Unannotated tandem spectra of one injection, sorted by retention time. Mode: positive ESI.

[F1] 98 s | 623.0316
> 10 % | 331.9544, 393.9696, 413.9760, 415.9738, 455.9904, 475.9901, 477.9889, 540.0060, 541.0081, 558.0199, 623.0338
≤ 10 % | 125.9907, 269.9348, 287.9478, 289.9381, 291.9314, 329.9599, 351.9630, 353.9526, 373.9565, 395.9701, 457.9881, 478.9846, 559.0214

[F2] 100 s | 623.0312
> 10 % | 331.9549, 393.9700, 413.9764, 415.9703, 455.9866, 475.9932, 477.9870, 540.0050, 541.0065, 558.0167, 623.0317
≤ 10 % | 125.9916, 245.9390, 269.9360, 287.9493, 289.9420, 290.9255, 291.9368, 329.9570, 333.9454, 351.9542, 352.9467, 353.9563, 373.9643, 395.9680, 457.9834, 478.9844, 559.0187

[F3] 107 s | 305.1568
> 10 % | 298.0624, 305.1555
≤ 10 % | 149.0209, 179.0605, 191.1494, 199.0717, 217.1896, 238.9874, 280.0526, 281.0499, 284.0183, 299.0604, 300.0330

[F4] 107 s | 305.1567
> 10 % | 149.0220, 298.0558, 299.0606, 305.1597
≤ 10 % | 110.0730, 136.0463, 214.9926, 233.0322, 257.9030

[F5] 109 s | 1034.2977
> 10 % | 301.1348, 413.2614, 414.2708, 415.2712
≤ 10 % | 302.1464, 413.1259, 413.1782, 414.1919, 455.3051, 643.9977, 776.9149, 944.2448

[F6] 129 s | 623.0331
> 10 % | 331.9526, 393.9696, 413.9765, 415.9712, 455.9857, 475.9915, 477.9893, 540.0053, 541.0073, 558.0151, 623.0327
≤ 10 % | 204.9746, 269.9392, 287.9451, 289.9462, 290.9277, 291.9453, 309.9543, 329.9589, 333.9516, 351.9588, 353.9541, 373.9656, 391.9762, 416.9673, 457.9846, 478.9892, 494.0054

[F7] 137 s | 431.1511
> 10 % | 107.0886, 126.0206, 135.1161, 153.1255, 260.1373, 278.1391, 279.1455, 288.1233
≤ 10 % | 95.0829, 97.0430, 109.0927, 128.0236, 149.0268, 151.1162, 154.1274, 163.1117, 179.1009, 199.9998, 206.0201, 206.0497, 208.0554, 217.9895, 243.0233, 280.1378, 288.0884, 345.0516

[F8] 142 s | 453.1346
> 10 % | 148.0029, 149.0101, 220.1287, 300.1252, 328.1192, 413.2544
≤ 10 % | 150.0000, 153.1299, 207.0201, 218.1597, 221.1189, 221.1349, 224.1667, 273.1396, 280.1181, 298.1098, 301.1201, 321.2127, 327.1428, 329.1157, 330.1088, 359.0682, 378.2416, 405.0616, 440.0191

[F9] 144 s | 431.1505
> 10 % | 126.0215, 135.1174, 153.1285, 278.1407, 279.1433
≤ 10 % | 95.0824, 107.0866, 108.0086, 111.0837, 123.1279, 127.0210, 128.0143, 145.0983, 151.1128, 153.0985, 154.1319, 179.1058, 181.1231, 206.0349, 208.0620, 260.1317, 280.0962, 280.1327, 280.1596, 288.1254, 306.1295, 307.1416, 309.1488

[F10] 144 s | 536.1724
> 10 % | 536.1680
≤ 10 % | 134.9854, 190.0801, 345.1915, 353.0344, 491.0879

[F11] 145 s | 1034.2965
> 10 % | 413.2650, 414.2722, 491.0725
≤ 10 % | 301.1346, 302.1430, 415.2733, 431.2276, 454.2762, 455.2838, 475.1134, 492.0709, 495.0451, 643.9941

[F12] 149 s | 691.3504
> 10 % | 301.0737, 413.2625, 414.2683
≤ 10 % | 146.0690, 189.0168, 226.0323, 301.1403, 301.9904, 302.0724, 302.1431, 303.0713, 303.1323, 304.0917, 319.0837, 413.7749, 414.2053, 415.2758, 440.9242, 492.0787, 496.0919, 536.1760

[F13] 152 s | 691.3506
> 10 % | 301.0707, 301.1388, 302.0742, 413.2628, 414.2687
≤ 10 % | 146.0472, 189.0168, 213.0553, 226.0244, 227.0201, 299.1207, 302.1468, 303.0728, 304.0833, 318.9965, 319.0821, 413.1662, 415.2741, 454.2714, 503.0347

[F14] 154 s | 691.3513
> 10 % | 301.0720, 302.0787, 413.2668, 414.2705
≤ 10 % | 135.0474, 149.0217, 171.0140, 189.0179, 190.0240, 226.0285, 238.0900, 256.0354, 279.0884, 301.1339, 302.0414, 302.1381, 302.9933, 303.0679, 319.0905, 414.1559, 415.2685, 450.1190, 455.2890, 489.1873, 503.0518, 508.0690, 509.0791, 622.0357

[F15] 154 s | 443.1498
> 10 % | 126.0188, 147.1153, 165.1272, 175.1121, 193.1217, 194.1284, 318.1330
≤ 10 % | 105.0678, 106.0670, 107.0857, 108.0151, 123.1210, 133.1018, 145.0981, 147.0787, 148.0793, 148.1200, 149.0952, 151.1060, 176.1151, 191.1055, 195.1110, 208.0646, 220.0533, 222.0777, 272.1306, 290.1377, 300.1303

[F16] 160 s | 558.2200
> 10 % | 204.0464, 279.0885, 364.0988, 393.2144, 394.2064, 432.2018, 432.2293, 558.2159
≤ 10 % | 124.0885, 156.0087, 250.1145, 261.1350, 270.0257, 276.0470, 338.0815, 349.1935, 357.0728, 393.0924, 408.0916, 413.2493, 433.2029, 433.2399, 470.1338, 470.1613, 476.2466, 496.1801, 555.2531, 556.2725

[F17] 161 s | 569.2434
> 10 % | 393.2088, 394.2148, 569.2407
≤ 10 % | 121.0961, 170.0495, 203.0782, 210.0508, 241.9234, 255.0260, 301.0544, 353.1245, 364.1122, 374.1301, 393.0790, 393.1247, 394.1674, 395.2119, 408.1879, 413.2580, 474.1925, 499.0969, 503.0658, 509.0893, 515.0765

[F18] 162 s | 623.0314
> 10 % | 331.9538, 393.9701, 413.9768, 415.9742, 455.9848, 475.9936, 477.9907, 540.0042, 541.0108, 558.0172, 623.0325
≤ 10 % | 125.9898, 269.9383, 287.9425, 289.9413, 329.9575, 333.9495, 349.9657, 351.9626, 353.9582, 373.9622, 391.9758, 394.9702, 395.9665, 416.9659, 457.9870, 478.9789, 478.9955

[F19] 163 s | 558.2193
> 10 % | 393.2039, 432.2106, 558.2176
≤ 10 % | 155.0629, 212.0452, 217.1124, 225.0266, 232.0236, 261.1412, 277.1188, 287.1334, 305.1555, 331.1675, 349.1869, 364.1025, 375.2042, 382.1180, 393.1518, 394.2124, 405.2086, 408.1358, 426.1422, 452.1566, 470.1715, 476.2445, 477.2515, 514.1876, 555.2621

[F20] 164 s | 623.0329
> 10 % | 393.9682, 413.9731, 415.9724, 455.9897, 475.9932, 477.9885, 540.0039, 541.0111, 558.0164, 623.0309
≤ 10 % | 125.9920, 269.9346, 287.9472, 289.9438, 290.9285, 291.9384, 329.9582, 331.9543, 333.9536, 351.9588, 353.9550, 373.9655, 395.9626, 411.9832, 457.9834, 477.8929, 478.9875, 559.0263

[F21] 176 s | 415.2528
> 10 % | 133.0873, 177.1141, 189.0139, 301.1300, 302.1338, 413.2641
≤ 10 % | 117.0978, 126.0178, 133.0311, 134.0930, 164.0650, 170.9945, 176.0587, 184.0689, 190.1049, 197.0786, 206.0814, 211.1191, 245.0786, 259.0480, 272.0526, 275.0688, 295.0868, 303.1306, 310.0794, 329.1323, 365.1354, 413.1644

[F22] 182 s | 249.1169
> 10 % | 161.0669, 163.0302, 174.0764, 181.0386, 183.0780, 189.0453, 205.0924, 207.0567, 225.0656, 227.1046, 233.0724, 249.1177
≤ 10 % | 95.0528, 118.9972, 139.0590, 152.0601, 164.0303, 182.0297, 186.0324, 187.0214, 193.0631, 196.0898, 205.0411, 207.0073, 208.0504, 228.1021, 233.0181, 241.0993

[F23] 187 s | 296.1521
> 10 % | 107.0885, 108.0116, 126.0199, 135.1130
≤ 10 % | 111.0857, 120.0603, 121.0589, 121.0947, 128.0239, 149.1011, 152.9924, 161.1318, 162.0549, 189.0691, 205.1890, 245.0131

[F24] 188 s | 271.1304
> 10 % | 145.0159, 161.0613, 163.0315, 174.0730, 181.0429, 189.0456, 196.0928, 207.0552, 227.1149, 233.0669, 249.1165, 251.0802, 252.0846
≤ 10 % | 139.0532, 144.0815, 163.0040, 173.0477, 175.1266, 178.0485, 181.0064, 193.0679, 195.0634, 218.0733, 225.0627, 227.0901, 240.1094, 251.0094, 251.0368

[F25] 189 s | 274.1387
> 10 % | 109.0746, 121.0565, 126.0186, 153.0091, 160.9865, 162.1028, 168.0057, 170.9730, 188.0025, 199.0611, 204.9393, 207.0583, 215.0195, 231.0913, 233.0776, 241.0075, 241.1319, 241.9905, 253.0891, 258.1238, 272.0989

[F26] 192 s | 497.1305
> 10 % | 148.0057, 248.1568, 356.1546, 362.1263, 372.1153, 389.1381, 390.0630, 390.1259, 391.1280, 408.1342, 495.2335, 497.1322
≤ 10 % | 121.1041, 126.0190, 149.0107, 171.1165, 233.0536, 249.1645, 301.1328, 344.1203, 357.1526, 360.1204, 373.0795, 374.1167, 392.1341, 413.1321, 479.1162, 495.1916

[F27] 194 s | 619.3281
> 10 % | 126.0219, 292.1560, 293.1600, 477.9891, 540.0067, 558.0165
≤ 10 % | 149.1333, 167.1424, 204.9739, 287.9489, 289.9424, 290.9275, 294.1546, 329.9578, 331.9514, 333.9499, 351.9584, 353.9557, 373.9645, 391.9750, 393.9694, 395.9683, 413.9766, 415.9719, 455.9882, 457.9833, 475.9923, 541.0097

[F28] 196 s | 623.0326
> 10 % | 292.1563, 331.9493, 393.9693, 413.9727, 415.9724, 455.9865, 475.9943, 477.9905, 540.0059, 541.0042, 558.0183, 623.0324
≤ 10 % | 126.0213, 289.9395, 293.1597, 309.9506, 311.9490, 333.9518, 349.9621, 351.9615, 352.9452, 353.9532, 354.9390, 373.9597, 395.9639, 457.9841, 478.9847, 559.0250

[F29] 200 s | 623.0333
> 10 % | 331.9524, 351.9532, 393.9692, 413.9745, 415.9762, 455.9905, 475.9943, 477.9899, 540.0053, 541.0096, 558.0173, 623.0319
≤ 10 % | 248.9766, 269.9350, 287.9504, 289.9468, 290.9252, 291.9397, 292.9229, 309.9521, 311.9481, 329.9612, 349.9641, 353.9494, 373.9689, 395.9680, 457.9783, 478.9897

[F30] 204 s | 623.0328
> 10 % | 331.9500, 351.9595, 393.9716, 413.9785, 415.9740, 455.9862, 475.9965, 477.9905, 540.0054, 541.0058, 558.0149, 623.0316
≤ 10 % | 125.9917, 269.9398, 287.9468, 288.9321, 289.9420, 291.9402, 329.9577, 333.9454, 352.9438, 353.9595, 373.9680, 395.9669, 457.9808, 478.9814, 559.0116

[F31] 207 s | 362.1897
> 10 % | 96.0880, 119.0823, 126.0186, 133.1042, 143.0818, 147.0785, 151.0775, 152.1040, 159.1202, 161.0991, 161.1335, 164.0633, 175.1467, 177.1152, 185.0794, 185.0997, 185.1360, 203.1458, 217.0904, 218.1597, 221.1504, 225.1049, 237.1466, 239.1567, 260.1347, 280.1825, 290.1414, 337.2205

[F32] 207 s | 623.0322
> 10 % | 331.9558, 393.9692, 413.9766, 415.9707, 455.9877, 475.9957, 477.9900, 540.0065, 541.0109, 558.0156, 623.0330
≤ 10 % | 269.9311, 287.9496, 289.9399, 290.9256, 291.9307, 329.9554, 333.9479, 351.9601, 353.9526, 373.9618, 391.9758, 395.9679, 416.9699, 457.9840, 478.9908, 559.0244

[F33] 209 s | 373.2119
> 10 % | 97.0260, 121.0562, 133.0859, 139.0687, 151.0742, 152.0741, 177.0817, 177.1118, 178.1284, 179.1056, 194.0833, 202.0764, 207.0452, 217.0839, 240.1080, 243.1133, 269.1811, 283.1759, 315.1267, 323.1942, 326.0952, 328.0898, 336.1934, 348.0974, 371.1665
≤ 10 % | 153.0592, 249.9740, 287.1034

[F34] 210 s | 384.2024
> 10 % | 120.0429, 126.0187, 128.0229, 133.0704, 133.0875, 142.1192, 148.0080, 149.1355, 150.1280, 161.0666, 175.1279, 179.1794, 193.1552, 207.0525, 219.1752, 231.0557, 237.1808, 238.1895, 252.0439, 303.1165, 327.0697, 331.2141, 332.1950, 362.2234, 364.1771, 366.1309, 382.2101, 384.2011

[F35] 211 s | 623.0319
> 10 % | 331.9551, 393.9687, 413.9788, 415.9713, 455.9883, 475.9936, 477.9873, 540.0079, 558.0165, 623.0316
≤ 10 % | 247.9319, 269.9384, 287.9502, 289.9420, 290.9287, 349.9654, 351.9589, 353.9585, 354.9421, 373.9651, 391.9754, 411.9837, 416.9596, 457.9852, 478.9873, 539.8718, 541.0076, 559.0263

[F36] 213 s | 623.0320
> 10 % | 331.9529, 393.9719, 413.9756, 415.9724, 455.9873, 475.9926, 477.9899, 540.0062, 541.0043, 558.0199, 623.0300
≤ 10 % | 269.9370, 287.9482, 289.9390, 291.9364, 329.9521, 333.9490, 349.9651, 351.9578, 352.9424, 353.9537, 354.9406, 373.9612, 391.9677, 395.9700, 457.9815, 478.9841, 559.0134

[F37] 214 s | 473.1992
> 10 % | 126.0214, 194.1909, 222.1867, 240.1923, 266.2135, 302.1801, 330.1725, 331.1742, 348.1869, 413.2599
≤ 10 % | 95.0891, 124.1109, 138.1270, 139.1119, 159.1263, 177.1671, 195.1821, 217.1242, 218.0851, 241.1833, 284.2203, 320.1820, 332.1696, 347.0842, 349.1636, 413.2150, 414.2726, 430.1173

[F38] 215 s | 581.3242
> 10 % | 136.0761, 149.0277, 175.1173, 185.1659, 213.1591, 214.1630, 256.1382, 301.1426, 312.2253, 413.2077, 413.2630
≤ 10 % | 205.1603, 209.0930, 235.1407, 261.1244, 263.1439, 268.1224, 284.1362, 303.1661, 313.2308, 336.0351, 344.1938, 344.6743, 385.1959, 387.1763, 404.2339, 414.2485, 530.2499

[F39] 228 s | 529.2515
> 10 % | 148.0026, 260.1601, 344.1786, 345.1704, 368.1581, 386.1552, 400.1808, 470.1803, 529.2574
≤ 10 % | 123.1013, 126.0235, 133.0526, 148.9982, 159.1181, 171.1143, 206.0381, 243.1268, 251.1755, 261.1610, 262.1479, 335.2167, 346.1722, 370.1593, 400.1534, 426.1997, 452.1721, 471.1878, 472.1652

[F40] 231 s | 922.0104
> 10 % | 922.0124
≤ 10 % | 125.0811, 126.0244, 149.0031, 159.0886, 187.1099, 189.0656, 218.1639, 263.1259, 289.1443, 318.8679, 358.1411, 380.1303, 413.2555, 473.1922, 523.2206, 559.1371, 560.2492, 561.1480, 572.2538, 575.1246, 591.1778, 768.1317, 789.9996, 881.3113, 885.9710, 919.2889

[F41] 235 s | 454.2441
> 10 % | 107.0819, 109.0991, 121.0987, 126.0217, 187.1472, 205.1627, 301.1455, 413.2707
≤ 10 % | 95.0881, 105.0706, 108.0108, 110.1020, 125.0975, 131.0900, 145.1037, 149.0268, 159.0526, 163.1450, 165.0975, 167.1560, 171.0107, 177.1665, 205.1376, 223.1571, 223.1729, 301.0575, 330.1787, 414.2550

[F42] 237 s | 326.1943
> 10 % | 165.0906, 166.0947, 183.1005, 184.1041, 267.1195
≤ 10 % | 115.0588, 126.0311, 128.0156, 139.1130, 140.0855, 143.0871, 144.0953, 152.0663, 153.0713, 155.0731, 159.1066, 161.1065, 167.0984, 175.0177, 183.0330, 229.0963, 233.0376, 251.0516, 261.0797, 268.0956, 268.1250, 309.0642, 326.1977

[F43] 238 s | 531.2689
> 10 % | 126.0206, 140.0683, 143.0978, 148.0011, 159.1202, 185.1335, 199.1490, 208.0637, 227.1386, 228.1465, 317.2269, 335.2359, 336.2387, 353.2498, 392.1900, 460.2564, 461.2601, 478.2657, 479.2638
≤ 10 % | 119.0848, 187.1418, 201.1232, 240.1449, 249.1741, 263.1853, 307.2378, 335.1613, 462.2604

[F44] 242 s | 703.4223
> 10 % | 126.0216, 191.1782, 209.1902, 334.2026, 335.2052
≤ 10 % | 97.1042, 107.0881, 109.1008, 111.1175, 121.1021, 135.1169, 192.1809, 210.1935, 278.1415, 332.1915, 336.2003

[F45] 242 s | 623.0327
> 10 % | 331.9532, 393.9714, 413.9773, 415.9720, 455.9909, 475.9938, 477.9888, 540.0052, 541.0095, 558.0160, 623.0321
≤ 10 % | 245.9406, 269.9399, 287.9459, 289.9453, 291.9422, 311.9489, 333.9479, 349.9632, 351.9614, 353.9549, 373.9631, 391.9770, 394.9681, 395.9653, 457.9830, 478.9791, 559.0245

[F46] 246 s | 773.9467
> 10 % | 337.2515, 462.2658, 463.2693, 480.2764, 481.2801, 498.2867, 516.2971
≤ 10 % | 126.0219, 208.0633, 227.1428, 319.2400, 338.2546, 464.2665, 465.2681, 482.2769, 499.2904, 500.2888, 517.3025, 518.3005

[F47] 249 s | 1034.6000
> 10 % | 337.2509, 462.2658, 463.2693, 480.2764, 481.2803, 498.2872, 499.2898, 516.2975
≤ 10 % | 319.2419, 338.2543, 464.2666, 465.2686, 482.2772, 483.2784, 500.2887, 517.3005, 518.2969, 1013.5848, 1031.5940, 1032.5991

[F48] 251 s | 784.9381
> 10 % | 337.2503, 462.2661, 463.2693, 480.2769, 481.2778, 498.2876, 520.2707, 538.2799, 539.2835
≤ 10 % | 148.0038, 184.0731, 319.2372, 338.2561, 395.2569, 413.2655, 414.2690, 464.2684, 465.2716, 482.2792, 484.2505, 499.2895, 500.2878, 502.2568, 503.2610, 516.2966, 521.2750, 522.2632, 540.2812

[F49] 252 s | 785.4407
> 10 % | 337.2528, 462.2662, 463.2708, 480.2777, 481.2784, 498.2877, 520.2695, 538.2797, 539.2823, 540.2836
≤ 10 % | 184.0705, 319.2423, 338.2558, 395.2560, 413.2638, 414.2674, 464.2697, 482.2784, 484.2506, 499.2932, 500.2871, 502.2591, 503.2580, 516.3022, 517.3040, 521.2689, 522.2670, 541.2853

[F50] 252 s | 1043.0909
> 10 % | 462.2663, 463.2719, 480.2801, 481.2800, 498.2885, 499.2903, 516.2957, 517.2988, 538.2811, 539.2847, 1031.5941, 1032.6002, 1033.5941
≤ 10 % | 337.2546, 464.2729, 482.2779, 498.1729, 500.2880, 518.2975, 520.2703, 533.3187, 540.2791, 541.2714, 1013.5930, 1014.5707, 1031.3691, 1034.5957, 1035.5819

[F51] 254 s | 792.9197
> 10 % | 337.2488, 462.2647, 463.2688, 464.2655, 480.2759, 481.2844, 498.2861, 500.2112, 538.2812
≤ 10 % | 227.1414, 319.2374, 338.2459, 413.2641, 462.1725, 482.2732, 498.1960, 499.2919, 500.1618, 502.2616, 516.2944, 517.3074, 518.2271, 519.2286, 520.2284, 520.2673, 539.2855, 554.2468, 560.2578

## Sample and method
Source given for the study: animalia
Instrument: maXis
Preparation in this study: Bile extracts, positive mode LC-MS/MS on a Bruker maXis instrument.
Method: positive mode LC-MS/MS, maXis
Material: bile
Dataset: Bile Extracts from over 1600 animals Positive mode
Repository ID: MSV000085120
